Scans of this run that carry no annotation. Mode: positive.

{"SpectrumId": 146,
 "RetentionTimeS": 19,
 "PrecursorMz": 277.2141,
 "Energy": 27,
 "mz": [98.093, 107.084, 148.824, 148.835, 148.845, 148.854, 148.864, 277.214],
 "intensity": [320, 316, 492, 605, 1000, 628, 476, 336]}

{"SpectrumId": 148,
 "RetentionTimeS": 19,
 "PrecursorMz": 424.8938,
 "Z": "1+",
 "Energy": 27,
 "mz": [90.976, 130.917, 220.933, 222.283, 230.221, 280.985, 288.920],
 "intensity": [583, 59, 1000, 65, 57, 55, 342]}

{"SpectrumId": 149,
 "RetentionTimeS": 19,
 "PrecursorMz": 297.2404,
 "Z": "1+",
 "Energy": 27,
 "mz": [81.069, 93.069, 95.085, 109.100, 118.971, 121.100, 135.116, 180.054, 199.067, 212.848, 233.224, 261.219, 279.230, 297.237],
 "intensity": [844, 415, 1000, 779, 307, 768, 467, 324, 360, 331, 447, 389, 646, 558]}

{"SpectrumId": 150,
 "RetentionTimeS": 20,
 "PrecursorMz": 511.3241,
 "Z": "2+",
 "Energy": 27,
 "mz": [87.043, 89.059, 102.067, 126.982, 133.085, 173.499, 177.111, 206.911, 207.940, 221.137, 305.346, 405.593, 405.626, 647.169],
 "intensity": [170, 640, 325, 158, 921, 1000, 476, 159, 166, 185, 174, 161, 161, 171]}

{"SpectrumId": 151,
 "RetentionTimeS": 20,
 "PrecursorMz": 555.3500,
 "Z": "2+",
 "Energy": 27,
 "mz": [87.043, 89.059, 133.085, 134.344, 173.501, 176.621, 177.111, 184.549, 191.388, 291.969, 552.801, 653.178, 894.821, 909.649],
 "intensity": [214, 961, 909, 203, 1000, 212, 386, 226, 219, 206, 215, 209, 224, 258]}

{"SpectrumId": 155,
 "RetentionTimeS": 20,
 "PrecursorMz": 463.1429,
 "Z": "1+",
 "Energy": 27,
 "mz": [91.057, 92.056, 149.044, 150.043, 167.054, 223.062, 225.041, 341.015, 342.016, 343.996, 359.026, 360.026, 430.086],
 "intensity": [120, 20, 95, 23, 102, 21, 34, 71, 158, 35, 358, 1000, 214]}

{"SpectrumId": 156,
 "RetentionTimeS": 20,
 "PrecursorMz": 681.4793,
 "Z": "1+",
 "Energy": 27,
 "mz": [148.825, 148.835, 148.845, 148.856, 148.864, 188.176, 403.334, 495.263, 496.265, 551.326, 552.328, 607.384, 608.391, 664.453],
 "intensity": [106, 171, 275, 123, 91, 94, 91, 321, 581, 212, 1000, 127, 843, 323]}

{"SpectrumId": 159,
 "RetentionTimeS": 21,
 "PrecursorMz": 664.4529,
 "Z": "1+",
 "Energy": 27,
 "mz": [174.924, 176.090, 287.327, 440.203, 495.263, 496.267, 547.186, 551.326, 552.329, 608.392],
 "intensity": [75, 76, 75, 135, 343, 1000, 88, 203, 810, 265]}

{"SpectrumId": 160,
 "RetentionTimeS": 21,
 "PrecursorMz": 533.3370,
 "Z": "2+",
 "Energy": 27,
 "mz": [89.059, 133.085, 148.821, 148.831, 148.840, 148.851, 148.861, 148.869, 168.519, 173.498, 177.111, 396.821, 488.205, 854.554],
 "intensity": [873, 1000, 244, 326, 411, 315, 323, 187, 205, 600, 542, 300, 190, 189]}

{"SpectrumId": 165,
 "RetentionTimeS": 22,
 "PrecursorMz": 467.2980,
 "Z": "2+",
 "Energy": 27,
 "mz": [86.145, 89.059, 133.085, 155.098, 173.497, 173.506, 177.111, 199.124, 342.829, 347.707, 407.746, 434.079, 656.688, 692.137],
 "intensity": [172, 1000, 874, 192, 454, 262, 561, 251, 181, 177, 177, 227, 223, 171]}

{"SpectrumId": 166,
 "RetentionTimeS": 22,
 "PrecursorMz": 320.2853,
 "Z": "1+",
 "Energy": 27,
 "mz": [85.101, 101.059, 103.075, 104.078, 121.970, 194.940, 219.784, 284.690, 313.920],
 "intensity": [437, 1000, 537, 287, 273, 262, 340, 275, 289]}

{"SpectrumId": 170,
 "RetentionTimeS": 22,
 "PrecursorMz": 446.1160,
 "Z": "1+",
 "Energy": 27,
 "mz": [91.057, 149.044, 167.054, 168.055, 225.041, 226.041, 293.350, 325.985, 341.017, 342.017, 343.995, 359.026, 360.026, 406.115],
 "intensity": [368, 175, 220, 44, 94, 69, 44, 79, 58, 225, 112, 406, 1000, 47]}

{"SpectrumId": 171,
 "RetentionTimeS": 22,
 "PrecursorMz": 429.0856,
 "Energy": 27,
 "mz": [99.032, 99.891, 123.137, 127.891, 149.043, 359.026, 405.443],
 "intensity": [263, 261, 302, 274, 330, 1000, 330]}

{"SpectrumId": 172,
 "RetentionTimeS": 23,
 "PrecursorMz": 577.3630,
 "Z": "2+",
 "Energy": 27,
 "mz": [89.059, 133.085, 173.496, 173.506, 177.111, 350.596, 689.132, 689.201, 715.530, 756.510, 811.184, 817.981, 982.766, 1102.991],
 "intensity": [1000, 799, 731, 514, 505, 288, 359, 298, 297, 282, 309, 339, 315, 286]}

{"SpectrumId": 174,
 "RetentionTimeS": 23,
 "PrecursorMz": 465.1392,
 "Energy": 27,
 "mz": [91.057, 148.822, 148.832, 148.841, 148.851, 148.861, 167.054, 328.832, 343.012, 344.014, 360.028, 361.024, 362.024, 432.082],
 "intensity": [96, 76, 81, 191, 100, 86, 84, 110, 106, 166, 219, 447, 1000, 295]}

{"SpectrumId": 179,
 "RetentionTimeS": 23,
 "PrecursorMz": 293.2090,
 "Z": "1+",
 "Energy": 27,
 "mz": [89.055, 95.085, 101.059, 143.170, 149.022, 193.032, 293.209],
 "intensity": [36, 74, 134, 46, 89, 43, 1000]}

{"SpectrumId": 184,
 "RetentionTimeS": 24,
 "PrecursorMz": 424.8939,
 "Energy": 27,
 "mz": [85.049, 90.976, 91.890, 220.933, 234.150, 246.233, 262.839, 265.838, 288.919, 306.939, 357.716, 382.967, 389.120],
 "intensity": [43, 393, 41, 1000, 47, 50, 44, 41, 208, 43, 39, 46, 43]}

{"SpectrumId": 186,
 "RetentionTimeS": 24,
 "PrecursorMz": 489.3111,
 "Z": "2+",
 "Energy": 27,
 "mz": [80.947, 82.330, 89.059, 90.976, 124.080, 133.085, 155.098, 158.963, 173.500, 177.111, 199.123, 216.921, 226.950, 952.582],
 "intensity": [204, 202, 947, 234, 341, 1000, 191, 503, 667, 672, 188, 907, 843, 198]}

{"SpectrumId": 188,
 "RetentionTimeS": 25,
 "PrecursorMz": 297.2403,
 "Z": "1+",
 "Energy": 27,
 "mz": [81.070, 85.101, 93.069, 95.085, 107.085, 109.101, 121.101, 135.116, 148.831, 148.841, 148.851, 183.137, 279.231, 297.238],
 "intensity": [771, 507, 504, 911, 460, 594, 725, 697, 654, 1000, 677, 431, 710, 697]}

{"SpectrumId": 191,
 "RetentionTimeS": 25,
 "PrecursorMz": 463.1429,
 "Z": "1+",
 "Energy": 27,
 "mz": [91.057, 149.044, 150.043, 167.054, 168.053, 225.041, 226.041, 341.016, 342.016, 343.995, 359.026, 360.026, 430.086, 446.117],
 "intensity": [108, 105, 39, 92, 26, 40, 32, 67, 182, 32, 343, 1000, 252, 36]}

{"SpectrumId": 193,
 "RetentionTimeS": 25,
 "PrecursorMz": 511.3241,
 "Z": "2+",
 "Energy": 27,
 "mz": [87.043, 89.059, 133.085, 155.098, 173.497, 177.111, 199.124, 406.885, 447.025, 495.876, 656.605, 664.810, 846.719, 975.503],
 "intensity": [215, 1000, 941, 191, 646, 460, 247, 212, 208, 208, 190, 184, 223, 205]}

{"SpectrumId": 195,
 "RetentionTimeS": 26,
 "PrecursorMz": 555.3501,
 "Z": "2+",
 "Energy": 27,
 "mz": [89.059, 133.085, 151.709, 173.497, 173.506, 177.111, 199.124, 378.261, 405.489, 580.263, 775.663, 775.745, 966.125, 1052.245],
 "intensity": [685, 503, 192, 1000, 291, 412, 282, 203, 200, 217, 205, 196, 214, 239]}

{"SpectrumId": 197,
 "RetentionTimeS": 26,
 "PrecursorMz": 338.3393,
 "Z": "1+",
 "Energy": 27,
 "mz": [83.085, 139.083, 149.132, 159.968],
 "intensity": [1000, 620, 938, 585]}

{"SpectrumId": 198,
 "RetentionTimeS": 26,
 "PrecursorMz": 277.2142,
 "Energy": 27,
 "mz": [85.061, 93.069, 109.101, 127.164, 139.010, 148.819, 148.829, 148.839, 148.848, 148.859, 148.866, 152.886, 202.151],
 "intensity": [348, 546, 420, 332, 340, 420, 589, 1000, 996, 520, 401, 396, 426]}

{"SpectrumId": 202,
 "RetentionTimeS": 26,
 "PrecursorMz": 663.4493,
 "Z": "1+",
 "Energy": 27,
 "mz": [83.028, 251.237, 439.200, 441.483, 495.262, 495.304, 551.325, 572.027, 607.388, 663.451],
 "intensity": [26, 22, 146, 23, 1000, 47, 634, 31, 189, 51]}

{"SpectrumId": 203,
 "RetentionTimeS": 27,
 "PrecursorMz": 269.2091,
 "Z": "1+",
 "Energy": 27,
 "mz": [95.085, 97.064, 97.100, 109.100, 135.116, 148.822, 148.833, 148.841, 148.851, 148.860, 148.871, 149.095, 149.132, 251.199],
 "intensity": [588, 350, 363, 477, 454, 362, 780, 1000, 541, 404, 371, 369, 361, 515]}

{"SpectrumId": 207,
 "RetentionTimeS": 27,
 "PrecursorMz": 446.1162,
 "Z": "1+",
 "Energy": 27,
 "mz": [91.057, 137.974, 149.044, 150.043, 167.054, 168.054, 225.041, 325.985, 341.016, 342.016, 343.995, 359.026, 360.026, 407.426],
 "intensity": [242, 44, 162, 49, 202, 46, 42, 68, 63, 146, 47, 296, 1000, 37]}

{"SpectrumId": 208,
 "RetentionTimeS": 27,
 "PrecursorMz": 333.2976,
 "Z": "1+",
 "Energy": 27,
 "mz": [85.101, 117.090, 126.968, 195.205],
 "intensity": [1000, 215, 90, 88]}

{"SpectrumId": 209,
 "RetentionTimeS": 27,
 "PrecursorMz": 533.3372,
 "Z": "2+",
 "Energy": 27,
 "mz": [89.059, 133.085, 173.501, 177.111, 179.939, 188.198, 197.147, 199.124, 221.137, 224.610, 231.596, 527.855, 681.798, 753.681],
 "intensity": [539, 905, 1000, 433, 159, 164, 193, 189, 168, 174, 165, 178, 190, 178]}

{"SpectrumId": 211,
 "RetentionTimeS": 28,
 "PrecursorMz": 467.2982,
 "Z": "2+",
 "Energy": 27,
 "mz": [76.183, 82.486, 89.059, 102.067, 109.818, 124.080, 133.085, 173.496, 173.505, 177.111, 203.728, 337.408, 524.711, 788.271],
 "intensity": [184, 161, 810, 257, 170, 202, 1000, 267, 331, 274, 166, 171, 161, 176]}

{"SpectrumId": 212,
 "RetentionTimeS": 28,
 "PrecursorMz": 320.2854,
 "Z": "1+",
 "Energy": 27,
 "mz": [85.101, 101.059, 103.075, 148.823, 148.834, 148.843, 148.852, 148.862, 148.880, 217.148, 285.687],
 "intensity": [627, 1000, 737, 340, 462, 935, 529, 499, 304, 314, 290]}

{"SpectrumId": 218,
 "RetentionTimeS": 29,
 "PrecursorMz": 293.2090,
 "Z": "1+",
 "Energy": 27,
 "mz": [90.976, 95.085, 101.059, 149.022, 164.919, 293.209],
 "intensity": [65, 43, 145, 85, 58, 1000]}

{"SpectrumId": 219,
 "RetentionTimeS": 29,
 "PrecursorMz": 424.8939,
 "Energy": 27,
 "mz": [90.976, 96.910, 174.821, 220.933, 244.101, 266.935, 288.920, 321.187, 398.764],
 "intensity": [452, 45, 61, 1000, 45, 48, 209, 47, 45]}

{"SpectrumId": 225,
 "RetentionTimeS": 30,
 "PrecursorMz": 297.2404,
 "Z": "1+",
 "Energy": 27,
 "mz": [81.069, 91.053, 93.069, 95.085, 97.101, 109.100, 121.101, 135.116, 137.132, 139.100, 159.912, 279.229, 297.238],
 "intensity": [971, 335, 534, 1000, 817, 583, 643, 533, 462, 302, 432, 615, 620]}

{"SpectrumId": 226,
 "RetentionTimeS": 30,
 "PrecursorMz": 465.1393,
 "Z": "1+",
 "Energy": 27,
 "mz": [81.062, 91.057, 149.044, 167.054, 169.051, 271.298, 328.831, 342.016, 343.012, 344.013, 360.026, 361.024, 362.024, 432.084],
 "intensity": [79, 233, 132, 108, 78, 88, 174, 104, 134, 283, 341, 572, 1000, 374]}

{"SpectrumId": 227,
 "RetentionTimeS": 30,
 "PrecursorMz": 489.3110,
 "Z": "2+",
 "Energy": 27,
 "mz": [80.054, 89.059, 90.976, 98.833, 102.067, 133.085, 155.098, 158.963, 173.496, 173.505, 177.111, 216.921, 226.950, 752.737],
 "intensity": [161, 833, 258, 182, 169, 893, 189, 381, 345, 325, 364, 1000, 690, 173]}

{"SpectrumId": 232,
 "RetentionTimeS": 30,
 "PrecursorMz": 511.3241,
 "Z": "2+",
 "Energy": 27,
 "mz": [89.059, 97.116, 109.740, 133.085, 133.090, 166.316, 173.497, 173.506, 177.111, 221.137, 223.397, 299.369, 810.445, 915.786],
 "intensity": [719, 138, 145, 1000, 227, 144, 643, 190, 303, 152, 171, 144, 161, 145]}

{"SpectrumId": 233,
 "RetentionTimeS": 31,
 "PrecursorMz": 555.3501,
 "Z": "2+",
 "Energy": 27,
 "mz": [87.044, 89.059, 89.511, 104.868, 133.085, 158.935, 173.500, 177.111, 221.137, 228.585, 271.541, 371.691, 665.130, 1099.971],
 "intensity": [261, 871, 189, 203, 1000, 176, 634, 500, 292, 192, 175, 179, 210, 220]}

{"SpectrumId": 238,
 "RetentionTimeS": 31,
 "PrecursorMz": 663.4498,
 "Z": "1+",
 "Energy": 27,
 "mz": [141.171, 318.374, 379.210, 439.199, 488.674, 495.262, 541.312, 551.325, 607.386, 663.449],
 "intensity": [30, 31, 29, 153, 30, 1000, 32, 717, 218, 30]}

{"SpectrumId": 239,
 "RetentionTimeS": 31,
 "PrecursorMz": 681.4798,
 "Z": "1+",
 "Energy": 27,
 "mz": [89.059, 120.124, 286.138, 495.262, 496.266, 551.326, 552.328, 607.385, 608.390, 664.451],
 "intensity": [84, 86, 203, 187, 697, 307, 1000, 147, 879, 233]}

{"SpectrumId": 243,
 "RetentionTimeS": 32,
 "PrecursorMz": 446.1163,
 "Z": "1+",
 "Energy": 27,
 "mz": [89.059, 91.057, 105.034, 149.044, 152.056, 167.054, 225.041, 226.041, 325.986, 342.016, 343.997, 359.025, 360.026, 383.654],
 "intensity": [45, 311, 35, 160, 38, 174, 50, 40, 62, 164, 67, 294, 1000, 35]}

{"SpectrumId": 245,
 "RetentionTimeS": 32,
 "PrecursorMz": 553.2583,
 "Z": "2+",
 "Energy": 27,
 "mz": [116.070, 155.081, 171.075, 173.497, 268.128, 286.138, 300.117, 353.216, 381.211, 383.190, 438.195, 438.232, 440.211, 553.258],
 "intensity": [87, 135, 186, 182, 229, 375, 95, 188, 156, 1000, 102, 242, 110, 914]}

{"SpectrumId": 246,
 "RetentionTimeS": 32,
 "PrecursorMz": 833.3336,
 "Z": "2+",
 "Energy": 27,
 "mz": [132.285, 173.498, 173.507, 186.202, 210.049, 250.218, 253.441, 404.708, 404.779, 404.807, 541.492, 811.201, 885.220, 919.251],
 "intensity": [97, 1000, 178, 118, 101, 102, 99, 125, 114, 99, 99, 98, 93, 96]}

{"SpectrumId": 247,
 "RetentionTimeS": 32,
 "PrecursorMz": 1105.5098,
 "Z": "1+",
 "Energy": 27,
 "mz": [286.138, 362.781, 383.190, 407.062, 650.311, 705.321, 1030.302, 1100.411, 1105.509],
 "intensity": [315, 247, 515, 354, 1000, 301, 302, 320, 327]}

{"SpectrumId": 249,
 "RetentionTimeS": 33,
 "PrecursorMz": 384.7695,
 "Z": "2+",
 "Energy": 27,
 "mz": [102.091, 116.070, 123.116, 137.045, 171.075, 173.091, 174.094, 202.105, 234.175, 284.183, 286.138, 287.141, 384.770, 585.371],
 "intensity": [1000, 202, 228, 142, 136, 226, 114, 127, 121, 120, 385, 700, 438, 528]}

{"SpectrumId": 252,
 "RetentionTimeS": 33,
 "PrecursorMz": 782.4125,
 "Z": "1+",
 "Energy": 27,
 "mz": [106.049, 142.127, 184.072, 189.235, 194.882, 197.848, 272.310, 422.957, 440.210, 603.501, 689.238, 782.420],
 "intensity": [80, 87, 1000, 74, 73, 68, 73, 82, 89, 88, 76, 93]}

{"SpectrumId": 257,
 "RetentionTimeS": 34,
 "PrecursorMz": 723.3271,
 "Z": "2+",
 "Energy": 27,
 "mz": [171.075, 173.502, 286.138, 381.174, 383.193, 422.201, 438.195, 440.212, 456.207, 481.310, 509.305, 535.246, 553.258, 723.324],
 "intensity": [86, 180, 166, 67, 55, 312, 115, 53, 91, 57, 143, 78, 828, 1000]}

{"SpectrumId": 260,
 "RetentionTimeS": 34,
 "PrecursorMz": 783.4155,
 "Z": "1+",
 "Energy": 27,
 "mz": [75.915, 105.145, 174.201, 184.072, 185.075, 407.444, 407.474, 494.078],
 "intensity": [209, 190, 235, 1000, 245, 301, 243, 234]}

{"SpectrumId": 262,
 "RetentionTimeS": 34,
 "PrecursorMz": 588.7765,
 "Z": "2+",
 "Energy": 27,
 "mz": [81.433, 84.822, 116.070, 173.494, 173.503, 185.670, 187.106, 213.122, 219.606, 249.085, 286.137, 327.164, 406.280, 520.940],
 "intensity": [220, 212, 403, 535, 1000, 226, 344, 278, 216, 214, 302, 208, 276, 227]}

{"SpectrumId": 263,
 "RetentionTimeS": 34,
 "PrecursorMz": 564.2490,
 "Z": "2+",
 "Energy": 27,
 "mz": [87.043, 89.059, 110.070, 116.070, 124.086, 133.085, 173.494, 173.503, 177.111, 184.072, 221.137, 286.139, 546.211, 547.330],
 "intensity": [80, 738, 153, 80, 123, 1000, 114, 439, 352, 123, 86, 93, 99, 237]}

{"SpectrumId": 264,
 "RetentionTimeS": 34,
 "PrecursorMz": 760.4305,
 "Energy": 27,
 "mz": [129.101, 184.072, 185.013, 192.198, 226.153, 237.133, 349.185, 394.240, 406.715, 517.274, 557.301, 574.332, 615.629, 760.430],
 "intensity": [104, 441, 77, 78, 436, 112, 177, 76, 76, 132, 79, 151, 81, 1000]}

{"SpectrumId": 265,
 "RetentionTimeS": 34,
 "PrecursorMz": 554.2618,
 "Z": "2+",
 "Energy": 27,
 "mz": [116.070, 155.080, 171.075, 173.501, 244.128, 268.127, 286.138, 353.216, 354.219, 382.214, 383.190, 384.193, 439.234, 554.259],
 "intensity": [184, 201, 214, 175, 185, 251, 336, 196, 454, 556, 471, 1000, 766, 595]}

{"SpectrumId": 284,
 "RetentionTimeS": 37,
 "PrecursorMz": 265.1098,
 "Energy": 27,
 "mz": [81.044, 122.071, 144.047],
 "intensity": [33, 1000, 265]}

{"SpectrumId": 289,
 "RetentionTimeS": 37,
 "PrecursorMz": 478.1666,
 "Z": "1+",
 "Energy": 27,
 "mz": [116.070, 118.085, 381.115, 478.167],
 "intensity": [8, 9, 64, 1000]}

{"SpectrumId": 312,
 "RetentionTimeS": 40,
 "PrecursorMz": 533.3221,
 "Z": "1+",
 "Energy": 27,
 "mz": [126.021, 208.063, 222.987, 227.142, 319.240, 337.250, 462.264, 480.275, 498.286],
 "intensity": [38, 28, 25, 23, 83, 312, 1000, 116, 25]}

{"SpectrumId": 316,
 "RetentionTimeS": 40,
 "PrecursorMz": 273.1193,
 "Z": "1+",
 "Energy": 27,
 "mz": [156.041, 156.148],
 "intensity": [1000, 32]}

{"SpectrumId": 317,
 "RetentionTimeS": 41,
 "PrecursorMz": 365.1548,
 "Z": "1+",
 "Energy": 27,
 "mz": [92.888, 112.895, 118.085, 120.080, 136.061, 137.064, 189.072, 222.987, 268.174, 327.117, 365.155],
 "intensity": [16, 20, 19, 15, 20, 19, 25, 29, 17, 15, 1000]}

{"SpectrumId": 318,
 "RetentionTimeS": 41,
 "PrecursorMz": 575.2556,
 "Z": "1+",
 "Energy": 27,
 "mz": [112.895, 158.164, 171.075, 177.042, 207.012, 215.207, 222.987, 259.983, 303.241, 386.184, 478.167, 478.201, 531.133, 575.256],
 "intensity": [11, 10, 10, 10, 20, 10, 76, 11, 10, 10, 18, 75, 15, 1000]}

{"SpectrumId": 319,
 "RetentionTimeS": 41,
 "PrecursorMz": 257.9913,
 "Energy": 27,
 "mz": [86.096, 104.106, 124.999, 184.072],
 "intensity": [72, 1000, 131, 106]}

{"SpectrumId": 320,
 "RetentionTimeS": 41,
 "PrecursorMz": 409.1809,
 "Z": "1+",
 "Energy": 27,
 "mz": [86.096, 113.107, 116.070, 120.080, 155.153, 177.143, 206.081, 216.061, 222.987, 224.985, 231.960, 241.996, 406.066, 409.181],
 "intensity": [22, 15, 16, 16, 16, 18, 14, 26, 23, 43, 14, 26, 15, 1000]}

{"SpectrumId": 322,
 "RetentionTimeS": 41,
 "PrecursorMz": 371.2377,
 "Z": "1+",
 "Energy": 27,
 "mz": [84.080, 89.059, 116.070, 118.086, 195.112, 222.987, 254.159, 371.236],
 "intensity": [22, 30, 32, 596, 59, 22, 1000, 60]}

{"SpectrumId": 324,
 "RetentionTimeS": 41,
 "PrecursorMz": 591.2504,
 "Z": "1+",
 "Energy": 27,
 "mz": [86.096, 114.892, 162.954, 188.891, 222.987, 319.239, 337.249, 408.244, 459.171, 462.263, 490.704, 494.197, 532.212, 591.250],
 "intensity": [23, 29, 27, 26, 124, 23, 67, 28, 24, 91, 25, 65, 67, 1000]}

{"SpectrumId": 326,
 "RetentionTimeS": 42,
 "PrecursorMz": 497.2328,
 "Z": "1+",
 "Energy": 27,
 "mz": [83.983, 106.138, 116.069, 155.080, 155.853, 156.040, 161.983, 184.071, 191.981, 222.027, 398.200, 406.911, 478.768, 497.230],
 "intensity": [18, 17, 20, 37, 19, 29, 18, 41, 30, 22, 21, 23, 19, 1000]}

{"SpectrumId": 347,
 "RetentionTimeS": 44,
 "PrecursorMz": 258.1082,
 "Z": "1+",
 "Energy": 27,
 "mz": [86.096, 104.106, 124.999, 184.072, 258.108],
 "intensity": [72, 1000, 138, 109, 33]}

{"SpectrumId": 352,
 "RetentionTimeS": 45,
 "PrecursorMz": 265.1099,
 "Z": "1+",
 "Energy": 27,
 "mz": [81.044, 122.071, 144.047],
 "intensity": [35, 1000, 270]}

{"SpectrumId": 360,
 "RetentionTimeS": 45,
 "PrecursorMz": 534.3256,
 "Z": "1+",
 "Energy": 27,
 "mz": [126.021, 184.072, 320.243, 337.250, 338.253, 462.264, 463.267, 481.278, 499.288],
 "intensity": [37, 82, 86, 49, 285, 22, 1000, 123, 26]}

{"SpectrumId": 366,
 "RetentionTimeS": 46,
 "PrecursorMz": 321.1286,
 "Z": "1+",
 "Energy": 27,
 "mz": [84.080, 95.085, 108.136, 118.085, 125.059, 184.072, 229.234, 252.966, 276.929, 321.128],
 "intensity": [257, 88, 85, 179, 86, 79, 188, 77, 70, 1000]}

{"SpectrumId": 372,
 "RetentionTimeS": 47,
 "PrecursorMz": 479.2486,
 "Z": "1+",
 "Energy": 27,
 "mz": [104.106, 120.080, 169.075, 184.072, 200.910, 222.027, 259.983, 337.351, 409.092, 479.249],
 "intensity": [23, 33, 30, 32, 35, 54, 33, 21, 29, 1000]}

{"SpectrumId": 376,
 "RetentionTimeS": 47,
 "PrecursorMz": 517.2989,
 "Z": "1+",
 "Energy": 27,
 "mz": [126.021, 184.071, 208.062, 209.131, 210.134, 228.144, 228.181, 319.239, 320.242, 337.250, 338.253, 339.266, 463.267, 464.279],
 "intensity": [172, 45, 85, 33, 53, 88, 38, 32, 206, 80, 545, 99, 807, 1000]}

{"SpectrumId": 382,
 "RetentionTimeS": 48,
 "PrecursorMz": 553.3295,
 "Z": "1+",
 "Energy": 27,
 "mz": [86.096, 104.106, 105.110, 184.072, 185.075, 535.319],
 "intensity": [25, 82, 21, 1000, 229, 32]}

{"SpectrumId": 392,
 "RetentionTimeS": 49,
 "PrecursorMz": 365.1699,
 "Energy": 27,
 "mz": [84.080, 101.059, 121.100, 130.049, 153.126, 219.173, 259.167, 365.169],
 "intensity": [369, 327, 440, 901, 282, 457, 326, 1000]}

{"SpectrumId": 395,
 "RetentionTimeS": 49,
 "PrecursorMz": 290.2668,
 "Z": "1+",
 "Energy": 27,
 "mz": [88.075, 102.091, 228.231, 272.257, 290.267],
 "intensity": [80, 62, 746, 73, 1000]}

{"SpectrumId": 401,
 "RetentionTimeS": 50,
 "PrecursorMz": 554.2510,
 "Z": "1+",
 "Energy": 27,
 "mz": [86.096, 104.106, 184.072, 185.076, 186.076, 222.028, 224.025, 536.326],
 "intensity": [23, 82, 1000, 92, 63, 27, 20, 30]}

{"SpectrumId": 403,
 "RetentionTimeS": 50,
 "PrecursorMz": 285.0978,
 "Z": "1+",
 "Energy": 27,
 "mz": [81.069, 84.080, 93.069, 95.085, 107.085, 109.101, 110.071, 119.085, 121.100, 127.086, 129.138, 130.049, 198.030, 226.025],
 "intensity": [723, 770, 513, 692, 710, 426, 475, 617, 713, 472, 491, 552, 876, 1000]}

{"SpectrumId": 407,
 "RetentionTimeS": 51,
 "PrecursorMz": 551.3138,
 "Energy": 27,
 "mz": [86.096, 104.106, 105.110, 184.072, 185.076, 533.303, 551.313],
 "intensity": [22, 72, 21, 1000, 226, 37, 57]}

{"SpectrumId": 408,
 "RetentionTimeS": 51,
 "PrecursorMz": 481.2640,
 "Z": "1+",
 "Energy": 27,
 "mz": [169.075, 253.158, 317.224, 335.235, 338.225, 338.254, 353.246, 410.266, 428.277, 435.303, 446.288, 463.268, 464.237, 481.265],
 "intensity": [157, 15, 24, 167, 13, 20, 17, 76, 135, 25, 58, 18, 20, 1000]}

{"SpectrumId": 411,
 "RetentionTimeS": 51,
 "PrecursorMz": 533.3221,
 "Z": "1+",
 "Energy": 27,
 "mz": [126.021, 184.072, 185.076, 208.062, 209.131, 227.142, 319.239, 337.250, 462.264, 480.274, 498.285],
 "intensity": [39, 100, 25, 22, 21, 30, 90, 320, 1000, 133, 26]}

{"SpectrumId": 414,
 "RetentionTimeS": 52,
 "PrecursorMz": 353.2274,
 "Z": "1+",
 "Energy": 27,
 "mz": [81.069, 129.064, 184.072, 195.098, 209.116, 237.111, 293.209, 335.217, 353.227],
 "intensity": [5, 6, 8, 6, 9, 10, 6, 17, 1000]}

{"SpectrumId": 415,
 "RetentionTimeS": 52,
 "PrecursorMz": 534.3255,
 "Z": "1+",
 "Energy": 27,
 "mz": [86.096, 104.106, 184.072, 206.054, 320.243, 338.253, 463.267, 481.278, 516.304],
 "intensity": [23, 54, 1000, 49, 20, 74, 262, 37, 36]}

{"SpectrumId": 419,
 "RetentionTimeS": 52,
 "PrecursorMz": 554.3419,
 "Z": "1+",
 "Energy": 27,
 "mz": [86.096, 104.106, 184.072, 185.076, 186.076, 222.028, 536.330, 554.341],
 "intensity": [22, 92, 1000, 55, 39, 31, 32, 59]}

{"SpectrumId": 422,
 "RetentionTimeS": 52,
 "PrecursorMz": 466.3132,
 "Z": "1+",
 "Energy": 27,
 "mz": [76.039, 158.080, 159.116, 199.147, 209.131, 213.162, 227.142, 227.178, 241.193, 319.240, 337.250, 393.084, 412.282, 430.292],
 "intensity": [40, 119, 37, 56, 153, 89, 130, 80, 48, 405, 759, 87, 1000, 87]}

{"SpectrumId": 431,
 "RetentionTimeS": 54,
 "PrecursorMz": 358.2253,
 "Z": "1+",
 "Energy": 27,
 "mz": [184.072, 210.147, 211.132, 228.158, 358.225],
 "intensity": [8, 5, 6, 6, 1000]}

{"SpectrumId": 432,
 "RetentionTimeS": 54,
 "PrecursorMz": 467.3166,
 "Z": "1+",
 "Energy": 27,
 "mz": [76.039, 158.080, 209.131, 210.134, 214.166, 227.141, 228.145, 228.181, 242.197, 320.243, 337.250, 338.253, 413.285, 431.296],
 "intensity": [48, 74, 57, 94, 50, 52, 68, 48, 36, 366, 71, 709, 1000, 81]}

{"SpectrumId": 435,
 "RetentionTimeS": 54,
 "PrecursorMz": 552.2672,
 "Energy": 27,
 "mz": [86.096, 104.106, 184.072, 222.028, 534.315],
 "intensity": [22, 118, 1000, 66, 37]}

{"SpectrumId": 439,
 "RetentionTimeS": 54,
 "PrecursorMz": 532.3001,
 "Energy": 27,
 "mz": [86.096, 104.106, 184.072, 206.054, 532.301],
 "intensity": [30, 92, 1000, 29, 54]}

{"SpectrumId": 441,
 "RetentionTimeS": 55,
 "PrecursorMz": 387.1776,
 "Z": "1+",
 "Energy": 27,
 "mz": [105.069, 121.064],
 "intensity": [1000, 51]}

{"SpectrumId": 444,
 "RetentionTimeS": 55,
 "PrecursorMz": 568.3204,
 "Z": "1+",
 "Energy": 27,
 "mz": [86.096, 104.106, 184.072],
 "intensity": [32, 103, 1000]}

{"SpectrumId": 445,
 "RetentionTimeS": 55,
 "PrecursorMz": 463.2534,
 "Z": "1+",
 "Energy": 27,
 "mz": [91.057, 132.101, 149.044, 167.054, 168.053, 206.053, 341.015, 342.016, 343.995, 359.026, 360.026, 430.087, 446.249, 463.255],
 "intensity": [156, 82, 97, 118, 37, 51, 57, 202, 48, 328, 1000, 222, 49, 833]}

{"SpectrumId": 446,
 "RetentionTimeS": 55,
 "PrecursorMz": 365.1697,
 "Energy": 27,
 "mz": [77.112, 83.112, 161.057, 170.915, 183.082, 282.161, 347.305, 356.691, 365.170],
 "intensity": [305, 327, 313, 299, 296, 294, 324, 317, 1000]}

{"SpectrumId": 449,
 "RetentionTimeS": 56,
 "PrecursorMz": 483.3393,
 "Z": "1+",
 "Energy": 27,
 "mz": [158.080, 209.131, 227.141, 319.240, 337.250, 412.282, 430.292, 448.303],
 "intensity": [27, 28, 32, 124, 368, 1000, 270, 47]}

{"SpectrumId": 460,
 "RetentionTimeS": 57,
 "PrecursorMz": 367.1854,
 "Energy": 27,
 "mz": [104.106, 177.126, 184.072, 275.199, 293.210, 332.293, 367.185],
 "intensity": [309, 21, 1000, 46, 25, 23, 97]}

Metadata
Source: Helicoverpa armigera
Mass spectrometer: Thermo Fusion Tribrid Orbitrap
Study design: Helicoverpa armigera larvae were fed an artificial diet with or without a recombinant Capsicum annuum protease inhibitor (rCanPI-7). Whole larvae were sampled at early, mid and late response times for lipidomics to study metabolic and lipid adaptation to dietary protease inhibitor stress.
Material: whole larvae
Medium: artificial diet
Treatment: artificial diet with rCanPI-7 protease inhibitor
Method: positive mode
Time: late response (48 h)
Dataset: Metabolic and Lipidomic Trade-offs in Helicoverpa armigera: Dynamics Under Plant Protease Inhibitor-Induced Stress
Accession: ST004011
